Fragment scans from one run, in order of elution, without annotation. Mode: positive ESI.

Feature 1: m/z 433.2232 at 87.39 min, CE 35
{189.0155, 10}; {219.1791, 4}; {229.1980, 6}; {285.1120, 3}; {295.2325, 10}
{305.2899, 4}; {320.2746, 4}; {323.1495, 12}; {327.3189, 6}; {331.3362, 3}
{333.2595, 7}; {334.3134, 11}; {337.2263, 5}; {347.1942, 7}; {348.2960, 5}
{355.1985, 100}; {365.2783, 6}; {369.3902, 3}; {373.1858, 7}; {383.3228, 13}
{389.4760, 4}; {397.1747, 18}; {401.3089, 6}; {403.2148, 4}; {404.2375, 10}
{405.2838, 4}; {408.1265, 17}; {409.0960, 12}; {410.0398, 13}; {412.1714, 6}
{415.2565, 31}; {416.3263, 3}; {417.2433, 4}; {418.2960, 4}; {419.4685, 3}
{431.3116, 3}

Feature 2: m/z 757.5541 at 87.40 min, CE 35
{293.3218, 9}; {447.4227, 10}; {452.3068, 8}; {470.2843, 15}; {479.4726, 15}
{486.6750, 8}; {497.4344, 47}; {501.5073, 78}; {513.2590, 20}; {519.4647, 9}
{558.5228, 8}; {573.3156, 16}; {580.6128, 11}; {585.6481, 16}; {587.2762, 7}
{590.2248, 10}; {593.6902, 14}; {604.5106, 9}; {606.2239, 10}; {615.6083, 8}
{631.5114, 8}; {658.3710, 11}; {663.9167, 12}; {664.9247, 9}; {673.1534, 19}
{673.8051, 8}; {697.6231, 10}; {701.6133, 11}; {713.4554, 8}; {715.7917, 10}
{721.8986, 19}; {729.6820, 10}; {738.6232, 23}; {739.4384, 100}; {740.2620, 8}
{747.5430, 17}

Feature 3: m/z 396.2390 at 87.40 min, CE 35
{186.9618, 6}; {241.1585, 3}; {259.2498, 4}; {283.3206, 3}; {284.2183, 13}
{297.0629, 2}; {298.3169, 2}; {311.1512, 4}; {312.2616, 3}; {319.1914, 4}
{361.0312, 2}; {366.2419, 2}; {367.3603, 3}; {368.3650, 4}; {372.1199, 7}
{373.2061, 6}; {375.2875, 2}; {377.3565, 3}; {378.9989, 100}; {381.3347, 4}
{382.1789, 4}

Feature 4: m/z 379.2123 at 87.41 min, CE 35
{118.9768, 6}; {128.9757, 9}; {133.0567, 11}; {143.0089, 10}; {145.0406, 12}
{147.0078, 9}; {157.0484, 17}; {158.9785, 9}; {161.0523, 16}; {163.0490, 6}
{171.0166, 19}; {173.0810, 6}; {175.0867, 14}; {181.0482, 9}; {185.0960, 14}
{187.1034, 17}; {189.1552, 17}; {199.0937, 17}; {203.0662, 13}; {213.1936, 12}
{217.1339, 7}; {223.1435, 7}; {231.1785, 15}; {241.1779, 50}; {259.1380, 100}
{277.2762, 45}; {281.2385, 7}; {294.2132, 7}; {295.2650, 8}; {301.1916, 24}
{319.2665, 17}; {351.1930, 10}; {353.0564, 6}; {360.0692, 9}; {361.2167, 9}
{364.2411, 8}

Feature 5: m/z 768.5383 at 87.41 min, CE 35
{472.4973, 8}; {528.4886, 9}; {558.5255, 8}; {584.4942, 10}; {598.6038, 8}
{599.5204, 8}; {612.4116, 16}; {613.7575, 11}; {614.5491, 13}; {615.5636, 7}
{622.5405, 12}; {623.4924, 7}; {624.5349, 11}; {626.6343, 13}; {627.5399, 7}
{640.5256, 91}; {641.5242, 31}; {642.5641, 23}; {643.6564, 10}; {656.6729, 10}
{669.5448, 11}; {670.5637, 12}; {684.7165, 9}; {686.5760, 13}; {709.5890, 17}
{711.8686, 13}; {712.6453, 63}; {713.6327, 20}; {722.6624, 14}; {726.6471, 11}
{727.5884, 22}; {738.6295, 8}; {740.6690, 42}; {741.6586, 14}; {750.6310, 100}
{751.6321, 36}

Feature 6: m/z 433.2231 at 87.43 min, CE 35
{189.0521, 10}; {219.0540, 8}; {271.2490, 4}; {281.1990, 4}; {295.2323, 7}
{309.1820, 3}; {311.3701, 3}; {323.3281, 7}; {327.3152, 7}; {333.0563, 5}
{334.2303, 9}; {335.2083, 7}; {337.3503, 7}; {347.4243, 5}; {348.3240, 5}
{355.1071, 100}; {357.2658, 8}; {369.3429, 4}; {371.3585, 8}; {373.1800, 10}
{375.3110, 6}; {383.1525, 24}; {397.2209, 18}; {401.3387, 8}; {402.2663, 4}
{403.3925, 5}; {404.1833, 5}; {405.2552, 6}; {408.1939, 11}; {409.1221, 8}
{410.1104, 11}; {411.1526, 3}; {414.1499, 10}; {415.1631, 33}; {417.3323, 6}
{418.3432, 8}

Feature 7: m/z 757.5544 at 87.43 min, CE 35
{423.3587, 11}; {455.4250, 7}; {470.6775, 22}; {479.4229, 25}; {497.4048, 100}
{501.5315, 96}; {502.4115, 7}; {517.4297, 6}; {529.7726, 7}; {548.0092, 7}
{556.0430, 16}; {559.5230, 8}; {573.4686, 19}; {585.4585, 8}; {589.4080, 13}
{614.8893, 14}; {617.6361, 6}; {626.4264, 9}; {627.3176, 7}; {628.8056, 7}
{633.2131, 10}; {673.7404, 11}; {692.9836, 9}; {694.5303, 7}; {696.5666, 6}
{701.5150, 13}; {707.4638, 6}; {712.5668, 7}; {713.4732, 9}; {721.0941, 9}
{721.8643, 7}; {724.4588, 6}; {727.4566, 6}; {728.7514, 17}; {738.3820, 25}
{739.6428, 56}

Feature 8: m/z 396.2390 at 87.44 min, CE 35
{187.0929, 6}; {241.2104, 3}; {259.1911, 6}; {284.2567, 3}; {301.2084, 2}
{319.1887, 6}; {379.2069, 100}

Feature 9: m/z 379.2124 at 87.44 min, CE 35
{119.0081, 5}; {128.9495, 10}; {130.9952, 7}; {132.9428, 10}; {135.0385, 6}
{138.9650, 5}; {142.9814, 14}; {145.0397, 11}; {147.0417, 12}; {157.0482, 23}
{159.0783, 8}; {161.0868, 15}; {163.0060, 6}; {167.0668, 5}; {171.0067, 24}
{172.9056, 10}; {175.1257, 15}; {178.9703, 4}; {181.1172, 8}; {185.1308, 16}
{187.1687, 14}; {188.9973, 17}; {197.1693, 5}; {199.1938, 22}; {203.1179, 14}
{213.2229, 13}; {215.1385, 6}; {217.0665, 11}; {223.1703, 7}; {231.1489, 23}
{241.1930, 58}; {259.1487, 100}; {277.2062, 38}; {295.2018, 6}; {301.2144, 23}
{319.2392, 18}

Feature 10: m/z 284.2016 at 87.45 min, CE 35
{122.0265, 6}; {129.9711, 23}; {144.0381, 3}; {156.0356, 35}; {157.0302, 100}
{158.0388, 11}; {160.1260, 3}; {161.1155, 3}; {162.0703, 3}; {168.0930, 8}
{169.0816, 2}; {170.0330, 8}; {171.1258, 5}; {172.0171, 10}; {174.1033, 4}
{176.1946, 3}; {182.1695, 4}; {183.0985, 3}; {184.0652, 5}; {185.0648, 7}
{186.0366, 17}; {187.1507, 2}; {198.1817, 7}; {199.0981, 13}; {200.0703, 24}
{212.1476, 2}; {213.1699, 5}; {214.1403, 4}; {225.1298, 3}; {228.2120, 3}
{242.1946, 12}; {254.2158, 11}; {255.2993, 3}; {256.2436, 65}; {266.2863, 13}
{267.3224, 2}

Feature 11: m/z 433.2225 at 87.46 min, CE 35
{189.0893, 7}; {205.0143, 6}; {219.1365, 5}; {245.1689, 3}; {257.1690, 3}
{267.2184, 4}; {271.2451, 6}; {295.2375, 6}; {301.3488, 4}; {315.1289, 8}
{321.1172, 3}; {323.1508, 8}; {327.2926, 7}; {329.3286, 9}; {335.3117, 4}
{337.3464, 5}; {343.2501, 4}; {347.2227, 4}; {348.1407, 4}; {355.2479, 100}
{357.3288, 7}; {361.1758, 3}; {365.2006, 6}; {369.3009, 4}; {371.2646, 9}
{373.3256, 19}; {375.3386, 5}; {383.3249, 28}; {387.4239, 4}; {396.9925, 13}
{401.1785, 7}; {405.0220, 8}; {408.1146, 5}; {414.3259, 8}; {415.2775, 38}
{417.3434, 4}

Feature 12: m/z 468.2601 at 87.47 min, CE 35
{229.1775, 11}; {243.1639, 14}; {255.2243, 14}; {257.1677, 19}; {269.1819, 11}
{271.1921, 16}; {283.1523, 14}; {285.2202, 15}; {299.2114, 11}; {313.2995, 14}
{325.2347, 22}; {327.3139, 15}; {329.3740, 12}; {339.3409, 25}; {340.2913, 20}
{341.3091, 36}; {342.2908, 15}; {343.3665, 11}; {353.2842, 12}; {354.2817, 13}
{355.2941, 32}; {356.2838, 13}; {367.2863, 11}; {368.2769, 37}; {369.3268, 100}
{370.2656, 29}; {382.3244, 19}; {383.3330, 57}; {384.3708, 19}; {397.4226, 22}
{411.3636, 11}; {425.3849, 14}; {439.4323, 51}; {440.5047, 23}; {449.4451, 56}
{450.3979, 26}

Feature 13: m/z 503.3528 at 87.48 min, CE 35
{193.2110, 3}; {217.1187, 3}; {219.2321, 4}; {229.0931, 3}; {233.1743, 4}
{245.2071, 3}; {247.2261, 3}; {259.2704, 3}; {273.1669, 5}; {287.2032, 3}
{299.2149, 6}; {303.2221, 3}; {319.3387, 3}; {333.3030, 3}; {343.2646, 8}
{347.2720, 3}; {349.2899, 4}; {357.3218, 10}; {358.3935, 8}; {359.4374, 7}
{361.3798, 12}; {363.2818, 3}; {369.2454, 3}; {375.3574, 8}; {377.3995, 6}
{391.3984, 3}; {405.4701, 5}; {429.3305, 4}; {443.3182, 3}; {447.4608, 5}
{457.4009, 9}; {467.5145, 6}; {475.4656, 14}; {485.4603, 100}; {486.5565, 4}
{487.3219, 3}

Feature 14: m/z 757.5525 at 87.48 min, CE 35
{281.1916, 36}; {323.3588, 12}; {369.1677, 12}; {405.3481, 9}; {426.1411, 12}
{429.4564, 22}; {443.5051, 12}; {452.3155, 12}; {471.1816, 31}; {479.5331, 45}
{481.1577, 14}; {497.4732, 66}; {501.5427, 100}; {503.1386, 43}; {510.9795, 15}
{519.7246, 13}; {534.0347, 29}; {538.7072, 10}; {547.3342, 10}; {559.5903, 13}
{585.4736, 19}; {601.5226, 13}; {616.3702, 11}; {629.3484, 34}; {641.5063, 10}
{646.3768, 15}; {653.5004, 12}; {659.3865, 30}; {673.3265, 20}; {684.4316, 15}
{696.7106, 11}; {697.3994, 13}; {698.5797, 16}; {714.7595, 20}; {739.5439, 45}
{740.5395, 41}

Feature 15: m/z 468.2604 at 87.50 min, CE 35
{241.1650, 13}; {242.1951, 12}; {243.1527, 16}; {255.1593, 14}; {256.2284, 12}
{257.0636, 14}; {269.1988, 14}; {271.2133, 20}; {283.2606, 12}; {285.2415, 17}
{301.3143, 13}; {325.3294, 20}; {326.3275, 13}; {327.2790, 15}; {339.2904, 21}
{340.3148, 18}; {341.3044, 47}; {342.2982, 20}; {351.2420, 17}; {353.4285, 15}
{355.3119, 33}; {356.2787, 17}; {357.4099, 12}; {365.3570, 12}; {367.3984, 14}
{368.2906, 45}; {369.2990, 100}; {370.3684, 40}; {382.3307, 18}; {383.2904, 69}
{384.4058, 31}; {397.3216, 15}; {426.4521, 11}; {439.4341, 58}; {449.4281, 56}
{450.5139, 25}

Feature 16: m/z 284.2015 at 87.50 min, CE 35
{122.0562, 7}; {129.9857, 26}; {144.0860, 3}; {156.0956, 38}; {157.0184, 100}
{158.0391, 13}; {160.1186, 3}; {161.1107, 4}; {162.1216, 3}; {168.0126, 8}
{170.0473, 9}; {171.0552, 5}; {172.0587, 10}; {174.0981, 4}; {176.1646, 3}
{182.2021, 5}; {183.0868, 3}; {184.0524, 7}; {185.0657, 9}; {186.1209, 19}
{198.1031, 6}; {199.1084, 16}; {200.0706, 28}; {212.1628, 3}; {213.0940, 4}
{214.2152, 5}; {225.1950, 3}; {228.2055, 3}; {241.1801, 3}; {242.1628, 14}
{243.2748, 2}; {254.1974, 12}; {256.2025, 68}; {266.2790, 13}; {267.2665, 3}
{282.2164, 3}

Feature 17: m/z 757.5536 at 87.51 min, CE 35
{281.0995, 11}; {297.3096, 8}; {316.9993, 7}; {341.1032, 9}; {370.3510, 7}
{391.0499, 10}; {479.5073, 30}; {487.3764, 8}; {488.2443, 6}; {497.4886, 75}
{498.7104, 6}; {501.5316, 100}; {503.3488, 5}; {511.2838, 7}; {541.3174, 6}
{573.5825, 17}; {574.5037, 6}; {599.5216, 12}; {600.3026, 9}; {606.9049, 10}
{611.4954, 6}; {658.6537, 10}; {669.3707, 9}; {675.5981, 8}; {678.5864, 6}
{684.6014, 5}; {692.8449, 8}; {699.0103, 11}; {701.3091, 13}; {711.6789, 9}
{712.5850, 5}; {713.8959, 10}; {718.8591, 7}; {728.2557, 6}; {739.5692, 54}
{740.5528, 28}

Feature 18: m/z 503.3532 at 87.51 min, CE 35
{217.1040, 4}; {219.1684, 3}; {231.0634, 3}; {233.2459, 3}; {235.1445, 7}
{242.9931, 3}; {257.2480, 5}; {259.1546, 5}; {261.2953, 3}; {273.2158, 6}
{315.2032, 4}; {321.2530, 7}; {322.0586, 3}; {323.1548, 2}; {325.4057, 3}
{333.3663, 4}; {343.2346, 10}; {345.7481, 3}; {347.3098, 5}; {357.3404, 3}
{358.4060, 9}; {361.3212, 13}; {375.3028, 5}; {377.3298, 6}; {387.2682, 3}
{389.2827, 3}; {401.3300, 3}; {404.4054, 7}; {405.2249, 4}; {441.5023, 3}
{443.3849, 5}; {457.4691, 8}; {467.3825, 7}; {475.4850, 21}; {485.4964, 100}
{488.4242, 3}

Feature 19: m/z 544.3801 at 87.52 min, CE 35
{192.1092, 5}; {220.1790, 3}; {295.3500, 2}; {316.2407, 2}; {323.2271, 4}
{357.2773, 5}; {372.2506, 3}; {398.4152, 6}; {400.4127, 3}; {402.4637, 3}
{416.3593, 25}; {430.4399, 5}; {431.4655, 4}; {434.4684, 8}; {441.1591, 3}
{444.4152, 5}; {445.4202, 6}; {457.3705, 4}; {459.4983, 3}; {470.4446, 3}
{472.4827, 2}; {480.4860, 2}; {483.3401, 4}; {484.5219, 4}; {485.3680, 6}
{488.4497, 10}; {498.5171, 30}; {499.5293, 2}; {500.4994, 2}; {508.4208, 5}
{514.4740, 3}; {515.7358, 4}; {516.5689, 10}; {525.7249, 8}; {526.4550, 100}
{527.5212, 5}

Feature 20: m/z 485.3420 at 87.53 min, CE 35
{203.1215, 10}; {231.1212, 12}; {233.1638, 10}; {243.1660, 12}; {245.2339, 13}
{257.2327, 15}; {259.1918, 20}; {261.2309, 10}; {269.2043, 11}; {271.3364, 11}
{273.1120, 14}; {275.2081, 10}; {285.2983, 10}; {301.2206, 14}; {315.2444, 11}
{317.2718, 11}; {319.1304, 15}; {331.2944, 19}; {341.3311, 14}; {343.3518, 47}
{345.3386, 14}; {347.3910, 10}; {355.3245, 13}; {357.2890, 31}; {358.3568, 12}
{359.3554, 41}; {369.3915, 18}; {373.3376, 30}; {383.4315, 17}; {386.2540, 25}
{387.2952, 46}; {401.3084, 23}; {429.3747, 24}; {443.3987, 11}; {457.4309, 71}
{467.3987, 100}

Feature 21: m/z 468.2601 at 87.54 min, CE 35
{241.1650, 12}; {253.2338, 9}; {255.2157, 12}; {257.1856, 11}; {269.1870, 15}
{270.1910, 8}; {271.1352, 25}; {272.3178, 8}; {283.1754, 14}; {284.2319, 8}
{285.2016, 18}; {313.1135, 8}; {325.2382, 16}; {327.3232, 11}; {328.3365, 11}
{339.3386, 16}; {340.2500, 14}; {341.3570, 37}; {342.3853, 16}; {354.4098, 14}
{355.3850, 33}; {357.3482, 12}; {367.3312, 8}; {368.3398, 28}; {369.2733, 100}
{370.3297, 30}; {382.4356, 15}; {383.3663, 52}; {384.3217, 16}; {397.3741, 17}
{411.3706, 14}; {426.4915, 13}; {439.3766, 37}; {440.5033, 34}; {449.4701, 44}
{450.4849, 43}

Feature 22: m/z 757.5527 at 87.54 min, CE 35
{281.2070, 40}; {283.1227, 7}; {298.7802, 23}; {333.1132, 7}; {430.2808, 9}
{449.0787, 14}; {479.5271, 52}; {482.3129, 7}; {497.4255, 100}; {501.3088, 75}
{501.9841, 7}; {523.8019, 9}; {527.4446, 15}; {538.4149, 7}; {551.7678, 16}
{555.4078, 10}; {565.6516, 6}; {570.4089, 15}; {573.4519, 17}; {585.7057, 9}
{593.9457, 6}; {611.5517, 7}; {627.1914, 7}; {630.8156, 20}; {669.3592, 7}
{687.5110, 8}; {694.2165, 9}; {697.5410, 6}; {703.6365, 7}; {711.6205, 13}
{714.0190, 8}; {725.2606, 13}; {727.9852, 14}; {729.8248, 7}; {739.4694, 60}
{741.5256, 15}

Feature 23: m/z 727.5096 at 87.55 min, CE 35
{429.3904, 6}; {441.4235, 4}; {445.5070, 5}; {455.3683, 5}; {471.3829, 6}
{485.3829, 6}; {487.4475, 4}; {501.3192, 5}; {527.5750, 6}; {543.3618, 7}
{545.5325, 6}; {551.2067, 4}; {567.5462, 7}; {571.5244, 5}; {573.4691, 11}
{581.5362, 12}; {583.5356, 14}; {585.5502, 12}; {587.6131, 6}; {599.4458, 41}
{600.5366, 5}; {601.5775, 20}; {611.5866, 4}; {615.7462, 5}; {628.5049, 9}
{629.5448, 7}; {639.6863, 5}; {653.7049, 5}; {667.0997, 6}; {667.7198, 8}
{671.5381, 40}; {681.6889, 10}; {691.6880, 8}; {695.6062, 10}; {699.5765, 28}
{709.5245, 100}

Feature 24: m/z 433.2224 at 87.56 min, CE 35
{189.1505, 7}; {219.1066, 9}; {257.2148, 5}; {271.2887, 11}; {295.2983, 8}
{309.2956, 7}; {315.2160, 8}; {323.1351, 16}; {327.3050, 13}; {328.6787, 5}
{329.3827, 7}; {335.3184, 6}; {337.2005, 23}; {341.1693, 8}; {345.3592, 7}
{355.2131, 100}; {356.2284, 34}; {357.3333, 8}; {365.1875, 12}; {369.3441, 7}
{371.3424, 8}; {373.3039, 43}; {374.2828, 12}; {375.2774, 12}; {383.2009, 42}
{384.2961, 11}; {385.1914, 6}; {387.4173, 9}; {397.2222, 28}; {398.2216, 12}
{401.2270, 14}; {402.3861, 13}; {405.3135, 6}; {415.1782, 72}; {416.2347, 29}
{424.9797, 7}

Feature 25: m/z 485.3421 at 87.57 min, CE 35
{207.1381, 7}; {217.1503, 8}; {219.1185, 8}; {231.1419, 13}; {233.1641, 9}
{243.1499, 12}; {245.2482, 11}; {257.2008, 8}; {259.1817, 13}; {261.2576, 10}
{269.1659, 9}; {271.2010, 11}; {273.2328, 10}; {299.3320, 8}; {301.2770, 9}
{305.2776, 10}; {315.3381, 11}; {317.1582, 15}; {331.3689, 20}; {341.3637, 14}
{343.3502, 31}; {345.3577, 14}; {355.3202, 14}; {357.2517, 25}; {359.3119, 31}
{361.3062, 8}; {368.3825, 8}; {369.3765, 15}; {371.3766, 8}; {373.3945, 23}
{386.3782, 17}; {387.3731, 43}; {400.2277, 10}; {401.4011, 18}; {457.4059, 57}
{467.5392, 100}

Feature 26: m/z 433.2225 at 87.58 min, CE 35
{223.1034, 5}; {271.2087, 9}; {285.3405, 5}; {295.1702, 9}; {315.2747, 7}
{323.3023, 10}; {324.2213, 7}; {327.2476, 13}; {335.2088, 7}; {337.2604, 19}
{338.3214, 9}; {341.2862, 6}; {343.2626, 8}; {345.4143, 6}; {355.1785, 100}
{356.2260, 36}; {357.3710, 7}; {365.3781, 11}; {371.3268, 11}; {373.2601, 30}
{374.2763, 10}; {375.4048, 15}; {376.2954, 5}; {383.2240, 33}; {384.2213, 18}
{385.2327, 6}; {387.4792, 9}; {397.2286, 27}; {398.2325, 9}; {401.2354, 9}
{402.4363, 9}; {403.3931, 11}; {404.2514, 8}; {405.2534, 5}; {415.1770, 75}
{416.1712, 28}

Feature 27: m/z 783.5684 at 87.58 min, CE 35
{357.3934, 13}; {405.4208, 71}; {410.5054, 8}; {417.3049, 19}; {461.1933, 11}
{473.3279, 8}; {485.3032, 7}; {499.5416, 8}; {503.5264, 7}; {519.4773, 23}
{545.5547, 9}; {551.2237, 7}; {552.3014, 100}; {559.2615, 7}; {579.5132, 7}
{594.4887, 15}; {600.0424, 6}; {639.4620, 8}; {656.3268, 7}; {662.3553, 20}
{671.9184, 12}; {683.4278, 10}; {715.4502, 7}; {722.2750, 9}; {724.7980, 7}
{727.6752, 9}; {729.4230, 11}; {736.7985, 13}; {738.5809, 6}; {751.7939, 11}
{763.6234, 9}; {764.8029, 30}; {765.6609, 31}; {767.5412, 8}; {774.0480, 17}

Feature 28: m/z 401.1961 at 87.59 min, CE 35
{129.0439, 18}; {130.9085, 18}; {141.0068, 38}; {143.0291, 18}; {153.0672, 23}
{155.0179, 62}; {158.9564, 22}; {167.1027, 23}; {168.9872, 52}; {181.1580, 18}
{182.9788, 27}; {185.0899, 18}; {195.1043, 19}; {197.1152, 18}; {199.0737, 23}
{211.1833, 36}; {213.1461, 24}; {215.0976, 47}; {225.1434, 39}; {227.2100, 18}
{229.1798, 33}; {239.1844, 17}; {243.2267, 46}; {255.2646, 25}; {263.0820, 29}
{283.2856, 36}; {285.1929, 18}; {303.2437, 43}; {313.3004, 92}; {317.0729, 65}
{331.2149, 41}; {339.2274, 39}; {341.1540, 81}; {355.2198, 57}; {373.2341, 17}
{383.2784, 100}

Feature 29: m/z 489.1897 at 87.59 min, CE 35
{172.9654, 5}; {179.8702, 5}; {221.1624, 8}; {228.9884, 15}; {246.9615, 16}
{260.1498, 5}; {278.1621, 7}; {280.1711, 5}; {298.1265, 8}; {302.1005, 6}
{321.3764, 10}; {323.1192, 7}; {336.2515, 5}; {344.3361, 6}; {347.3084, 14}
{349.4315, 6}; {357.2314, 5}; {364.3926, 13}; {373.3476, 5}; {381.3128, 5}
{388.4230, 6}; {391.2921, 6}; {398.9428, 7}; {401.3203, 7}; {411.3462, 12}
{414.2715, 11}; {416.3125, 5}; {425.2876, 5}; {429.1436, 5}; {438.9739, 7}
{447.3025, 6}; {458.3757, 31}; {470.3206, 100}; {471.4242, 75}; {472.2405, 6}
{480.8792, 9}

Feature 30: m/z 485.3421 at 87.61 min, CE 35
{217.0181, 11}; {229.0592, 8}; {233.2525, 9}; {243.2016, 11}; {245.2264, 8}
{247.1081, 11}; {257.3038, 15}; {259.2624, 13}; {261.2532, 8}; {271.2492, 11}
{273.2379, 7}; {287.2664, 8}; {289.2254, 9}; {301.3585, 14}; {315.3058, 10}
{317.3080, 7}; {327.2379, 7}; {331.2542, 16}; {339.2656, 8}; {341.3027, 13}
{343.3033, 29}; {355.3500, 8}; {357.2619, 23}; {359.3881, 33}; {361.3337, 9}
{369.3457, 15}; {371.4015, 9}; {373.3355, 19}; {383.3763, 11}; {386.3965, 24}
{387.3756, 32}; {401.4262, 22}; {429.4847, 14}; {439.3904, 13}; {457.5379, 43}
{467.3650, 100}

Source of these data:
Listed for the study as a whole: Petroselinum crispum, blank sample
Mass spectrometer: LTQ-FT (Thermo Fisher Scientific)
Sample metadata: cultivar: Paramount; treatment: cultivation shelf grown, 34S labeled; organism: Petroselinum crispum; tissue: root
Data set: LC-MS analysis of parsley
Accession: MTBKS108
